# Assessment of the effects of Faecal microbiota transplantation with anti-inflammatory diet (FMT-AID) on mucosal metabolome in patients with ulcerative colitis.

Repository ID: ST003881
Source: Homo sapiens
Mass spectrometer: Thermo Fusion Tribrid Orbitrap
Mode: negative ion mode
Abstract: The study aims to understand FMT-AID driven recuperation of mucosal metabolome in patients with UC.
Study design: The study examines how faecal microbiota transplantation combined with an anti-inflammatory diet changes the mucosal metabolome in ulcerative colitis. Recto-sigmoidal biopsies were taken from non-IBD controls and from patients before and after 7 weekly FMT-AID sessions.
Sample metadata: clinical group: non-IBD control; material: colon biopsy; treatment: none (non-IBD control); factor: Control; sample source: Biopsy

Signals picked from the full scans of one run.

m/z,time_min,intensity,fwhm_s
580.363,11.64,1.3e5,9
370.297,11.64,8.7e4,9
115.923,11.64,6.2e4,29
610.231,11.64,3.9e4,12
115.575,11.64,3.9e4,10
100.935,11.64,3.4e4,43
666.263,11.64,3.2e4,12
115.576,11.64,2.4e4,9
217.952,11.64,2.1e4,52
636.351,11.64,2.0e4,9
360.268,11.64,1.8e4,7
598.275,11.66,1.6e5,10
462.281,11.66,1.4e5,10
520.258,11.66,1.2e5,10
592.258,11.66,1.1e5,10
547.277,11.66,4.7e4,10
410.328,11.66,4.4e4,12
522.255,11.66,3.3e4,12
616.234,11.66,3.3e4,10
546.261,11.66,3.1e4,9
660.246,11.66,3.1e4,10
525.295,11.66,2.7e4,7
588.246,11.66,2.3e4,12
576.281,11.66,2.3e4,9
602.218,11.66,1.8e4,9
560.231,11.66,1.8e4,7
462.316,11.69,5.9e4,12
494.326,11.69,5.0e4,10
492.310,11.72,2.1e5,10
548.298,11.72,1.6e5,9
401.149,11.72,1.2e5,10
538.352,11.72,5.2e4,9
580.236,11.72,4.9e4,9
303.233,11.72,4.1e4,24
398.141,11.72,4.0e4,9
805.221,11.72,2.7e4,7
440.152,11.72,2.7e4,10
616.286,11.72,2.3e4,7
519.151,11.72,1.9e4,9
102.938,11.72,1.8e4,38
98.939,11.75,1.5e5,47
455.248,11.75,1.3e5,54
382.146,11.75,1.1e5,10
383.176,11.75,1.0e5,10
146.923,11.75,8.3e4,14
321.205,11.75,4.8e4,9
372.117,11.75,4.5e4,12
451.164,11.75,4.2e4,9
365.141,11.75,3.2e4,22
393.172,11.75,3.0e4,31
389.193,11.75,2.8e4,7
469.136,11.75,2.6e4,7
367.198,11.75,2.3e4,9
642.364,11.75,2.0e4,10
481.263,11.75,1.8e4,40
99.926,11.78,2.7e5,69
117.919,11.78,2.4e5,57
453.233,11.78,1.9e5,52
254.623,11.78,1.3e5,33
524.300,11.78,1.1e5,38
365.247,11.78,3.0e4,7
155.002,11.78,2.7e4,64
515.305,11.78,2.2e4,33
375.276,11.78,2.1e4,7
353.307,11.78,1.7e4,7
833.521,11.78,1.7e4,14
518.287,11.81,1.8e5,12
133.923,11.81,9.6e4,57
146.961,11.81,8.1e4,52
117.925,11.81,6.8e4,52
620.356,11.81,5.5e4,12
542.339,11.81,5.3e4,14
788.546,11.81,4.5e4,22
550.225,11.81,3.8e4,12
586.275,11.81,2.7e4,9
508.259,11.81,2.4e4,12
580.257,11.81,1.9e4,10
401.291,11.84,2.5e5,10
192.929,11.84,1.9e5,62
391.263,11.84,1.6e5,12
260.902,11.84,4.4e4,26
148.939,11.84,3.2e4,52
537.327,11.84,2.5e4,35
514.285,11.84,2.4e4,34
885.552,11.84,1.9e4,14
328.904,11.87,6.3e4,45
115.923,11.87,5.8e4,31
322.887,11.87,3.9e4,33
379.157,11.87,3.5e4,33
148.919,11.87,3.5e4,61
178.949,11.87,3.4e4,66
396.892,11.87,2.8e4,42
369.175,11.87,2.6e4,36
288.937,11.87,2.5e4,50
367.159,11.87,2.2e4,52
172.991,11.90,1.7e5,41
510.254,11.90,1.6e5,38
151.040,11.90,1.2e5,54
194.924,11.90,6.5e4,62
260.917,11.90,6.4e4,55
378.919,11.90,6.2e4,52
198.932,11.90,5.9e4,54
256.029,11.90,5.6e4,38
500.279,11.90,3.7e4,29
208.922,11.90,3.6e4,59
493.225,11.90,3.3e4,36
506.197,11.90,3.2e4,17
564.331,11.90,2.5e4,21
328.890,11.90,2.4e4,26
440.890,11.90,2.2e4,36
145.942,11.90,1.9e4,85
216.922,11.90,1.7e4,33
215.922,11.92,2.1e5,31
114.934,11.92,2.0e5,115
310.932,11.92,1.3e5,54
146.923,11.92,9.1e4,40
435.251,11.92,7.8e4,12
160.977,11.92,7.8e4,55
200.859,11.92,7.7e4,15
145.924,11.92,7.0e4,56
185.911,11.92,6.1e4,31
304.914,11.92,5.7e4,42
532.303,11.92,5.2e4,12
528.264,11.92,4.1e4,24
284.878,11.92,3.8e4,22
315.975,11.92,3.7e4,27
115.924,11.92,3.3e4,15
327.164,11.92,3.3e4,47
259.934,11.92,2.8e4,47
446.907,11.92,2.8e4,47
372.902,11.92,2.8e4,45
134.866,11.92,2.5e4,7
330.900,11.92,2.3e4,45
136.894,11.92,2.3e4,59
484.238,11.92,2.2e4,27
390.875,11.92,2.0e4,34
217.901,11.92,2.0e4,31
230.990,11.92,2.0e4,47
426.227,11.92,1.9e4,31
231.997,11.92,1.7e4,31
170.833,11.95,2.4e5,10
168.836,11.95,1.5e5,10
191.946,11.95,1.2e5,50
172.830,11.95,1.1e5,10
102.933,11.95,3.8e4,54
230.870,11.95,2.9e4,26
262.912,11.95,2.5e4,54
298.985,11.95,2.4e4,36
172.832,11.95,2.3e4,15
266.919,11.95,2.2e4,27
512.270,11.95,2.1e4,26
161.914,11.95,2.0e4,55
219.833,11.95,2.0e4,15
180.862,11.95,1.9e4,10
591.325,11.95,1.9e4,66
209.919,11.95,1.8e4,38
526.249,11.95,1.7e4,22
608.320,11.95,1.7e4,19
327.922,11.95,1.7e4,36
135.031,11.98,4.1e4,10
124.894,11.98,4.0e4,61
530.302,11.98,3.5e4,10
264.935,11.98,3.5e4,26
159.979,11.98,3.5e4,80
136.872,11.98,2.6e4,10
159.947,11.98,2.3e4,29
182.900,11.98,2.2e4,73
368.890,11.98,2.2e4,59
318.876,11.98,1.9e4,43
124.007,12.01,1.6e5,15
128.960,12.01,1.0e5,36
148.950,12.01,5.6e4,78
130.983,12.01,3.6e4,55
188.903,12.01,3.2e4,38
187.007,12.01,2.9e4,43
332.922,12.01,2.3e4,35
229.916,12.01,1.9e4,47
257.049,12.01,1.9e4,31
175.969,12.01,1.8e4,59
153.869,12.03,3.0e5,28
173.926,12.03,2.5e5,38
129.936,12.03,2.2e5,36
155.866,12.03,1.8e5,26
135.895,12.03,8.5e4,40
293.783,12.03,3.0e4,19
154.869,12.03,2.9e4,28
120.908,12.03,2.4e4,43
100.926,12.03,2.3e4,76
163.897,12.06,2.9e5,66
119.907,12.06,2.4e5,49
136.892,12.06,2.4e5,42
269.838,12.06,2.1e5,59
121.905,12.06,7.3e4,43
273.832,12.06,6.9e4,58
191.919,12.06,5.0e4,27
291.786,12.06,2.9e4,17
171.947,12.06,2.8e4,29
174.926,12.06,2.6e4,33
137.892,12.06,2.3e4,43
216.937,12.06,2.3e4,74
156.866,12.06,1.9e4,25
271.835,12.09,2.2e5,59
136.863,12.09,1.3e5,10
192.993,12.09,4.5e4,28
155.874,12.09,4.2e4,37
197.963,12.09,3.5e4,35
216.854,12.09,3.3e4,54
199.851,12.09,3.1e4,33
246.992,12.09,1.8e4,36
174.002,12.09,1.8e4,33
242.976,12.12,2.9e4,26
268.869,12.12,1.7e4,66
129.976,12.15,2.5e5,54
165.894,12.15,8.9e4,58
343.004,12.15,8.1e4,38
232.915,12.15,6.4e4,81
131.916,12.15,3.6e4,69
345.019,12.15,3.4e4,42
118.933,12.15,3.0e4,38
347.035,12.15,1.9e4,40
166.924,12.18,9.5e4,88
116.923,12.18,4.6e4,14
246.887,12.18,3.9e4,76
270.971,12.18,2.8e4,28
83.931,12.18,1.9e4,43
364.126,12.18,1.8e4,92
153.019,12.18,1.7e4,102
164.927,12.21,2.9e5,94
119.947,12.21,1.5e5,80
101.941,12.21,7.2e4,89
238.932,12.21,5.6e4,83
420.251,12.21,4.4e4,43
306.920,12.21,3.9e4,80
300.903,12.21,3.8e4,85
132.900,12.21,3.0e4,43
142.929,12.21,2.9e4,56
171.832,12.21,2.4e4,21
130.937,12.21,2.2e4,35
261.008,12.21,1.7e4,38
201.906,12.24,3.6e4,54
166.998,12.24,3.5e4,57
164.897,12.24,2.9e4,52
240.929,12.24,1.9e4,75
158.979,12.27,2.9e5,85
248.961,12.27,2.0e5,64
140.986,12.27,1.2e5,61
226.966,12.27,1.1e5,57
189.932,12.27,4.0e4,75
294.954,12.27,3.9e4,54
362.942,12.27,2.1e4,52
234.912,12.27,2.0e4,88
152.978,12.27,1.8e4,45
194.906,12.30,3.7e4,40
112.987,12.30,3.1e4,11
228.960,12.30,2.5e4,40
177.903,12.30,2.3e4,40
170.944,12.30,2.0e4,96
121.944,12.33,4.5e4,80
178.978,12.36,9.6e4,71
235.858,12.36,9.1e4,51
281.864,12.36,6.2e4,61
243.890,12.36,4.2e4,49
329.850,12.36,2.9e4,45
253.919,12.36,2.8e4,49
181.917,12.36,2.6e4,74
213.880,12.36,2.3e4,45
150.983,12.36,2.2e4,44
233.861,12.39,1.4e5,49
279.867,12.39,8.6e4,49
207.968,12.39,3.3e4,44
331.847,12.39,2.0e4,44
289.896,12.39,1.8e4,63
150.947,12.41,2.3e4,62
237.855,12.41,1.8e4,54
136.863,12.44,2.0e5,35
104.954,12.44,1.1e5,94
193.952,12.53,4.6e4,54
240.911,12.53,2.5e4,49
164.836,12.56,2.2e5,87
203.886,12.56,1.7e5,61
158.847,12.59,4.4e4,68
157.899,12.59,2.6e4,61
159.896,12.59,1.8e4,35
201.889,12.62,2.6e5,70
154.898,12.62,4.3e4,85
490.818,12.62,3.6e4,42
205.883,12.62,2.7e4,63
271.930,12.62,1.8e4,63
176.884,12.62,1.8e4,86
213.915,12.65,7.0e4,63
289.934,12.65,2.4e4,61
536.824,12.65,2.2e4,50
138.980,12.68,6.1e4,66
116.930,12.68,4.7e4,24
167.928,12.68,2.6e4,68
131.951,12.68,1.9e4,61
173.829,12.68,1.8e4,63
169.834,12.70,1.6e5,50
167.837,12.70,1.6e5,56
191.860,12.70,1.2e5,73
193.858,12.70,1.2e5,75
177.957,12.70,8.9e4,65
283.903,12.70,6.5e4,75
171.832,12.70,5.8e4,31
219.952,12.70,5.2e4,59
662.159,12.70,2.4e4,54
195.855,12.73,3.8e4,77
91.005,12.73,1.8e4,54
112.988,12.73,1.8e4,58
211.918,12.76,2.3e5,61
136.863,12.76,1.5e5,19
124.891,12.76,4.0e4,64
181.839,12.76,2.4e4,59
238.937,12.76,1.9e4,56
667.094,12.79,4.7e4,61
116.931,12.79,3.1e4,29
304.527,12.79,2.6e4,50
263.856,12.79,1.9e4,78
146.983,12.85,1.8e4,89
325.538,12.88,2.1e4,61
338.875,12.88,1.8e4,75
317.831,12.91,4.7e4,73
208.837,12.91,2.7e4,56
143.935,12.91,1.9e4,52
157.863,12.94,1.2e5,68
189.871,12.94,7.9e4,59
193.816,12.94,5.6e4,58
628.071,12.94,3.1e4,61
220.845,12.94,2.4e4,71
213.889,12.94,2.0e4,57
127.870,12.96,1.3e5,68
201.802,12.96,1.2e5,54
187.874,12.96,1.1e5,63
219.863,12.96,6.1e4,57
116.931,12.96,2.1e4,38
129.867,12.96,1.8e4,64
125.873,12.99,2.1e5,68
122.894,12.99,1.4e5,70
94.925,12.99,8.0e4,82
211.831,12.99,4.3e4,59
165.844,12.99,2.9e4,61
361.873,12.99,2.6e4,57
221.843,13.02,2.7e5,73
267.848,13.02,2.3e5,71
92.928,13.02,1.1e5,86
177.845,13.02,9.0e4,59
179.842,13.02,8.8e4,59
203.844,13.02,8.2e4,58
159.860,13.02,7.4e4,63
253.827,13.02,5.4e4,66
174.887,13.02,5.2e4,87
196.811,13.02,2.2e4,58
260.816,13.02,1.9e4,63
297.862,13.02,1.9e4,64
135.902,13.05,1.1e5,63
161.850,13.05,1.1e5,56
163.847,13.05,1.0e5,56
315.834,13.05,6.4e4,72
258.819,13.05,5.9e4,68
223.840,13.05,4.5e4,70
171.832,13.05,4.2e4,21
217.850,13.05,2.5e4,68
223.902,13.05,2.3e4,57
266.851,13.05,1.9e4,73
261.814,13.08,4.3e4,61
137.899,13.08,3.4e4,64
206.840,13.08,2.7e4,54
651.099,13.08,2.2e4,57
256.822,13.11,6.4e4,61
221.852,13.11,4.7e4,47
154.928,13.11,4.1e4,71
269.845,13.11,3.8e4,64
185.875,13.11,3.7e4,52
225.846,13.14,1.9e4,33
342.825,13.14,1.9e4,70
136.863,13.17,9.8e4,14
223.849,13.19,5.1e4,44
75.009,13.19,2.7e4,63
213.873,13.25,3.7e4,59
171.832,13.32,2.7e4,11
171.832,13.43,2.2e4,10
159.878,13.52,8.6e4,14
141.868,13.52,4.9e4,19
161.875,13.52,4.3e4,19
89.026,13.55,1.7e4,31
180.899,13.60,3.1e5,16
170.871,13.60,2.9e5,19
189.858,13.60,2.3e5,19
172.868,13.60,1.8e5,21
126.881,13.60,1.7e5,21
197.890,13.60,1.7e5,10
136.910,13.60,1.5e5,12
128.878,13.60,1.0e5,21
207.919,13.60,8.4e4,10
199.887,13.60,5.7e4,9
214.880,13.60,5.5e4,9
138.907,13.60,4.2e4,14
229.916,13.60,3.5e4,16
191.855,13.60,3.4e4,16
188.949,13.60,2.3e4,21
136.863,13.66,1.3e5,26
136.863,13.75,1.3e5,9
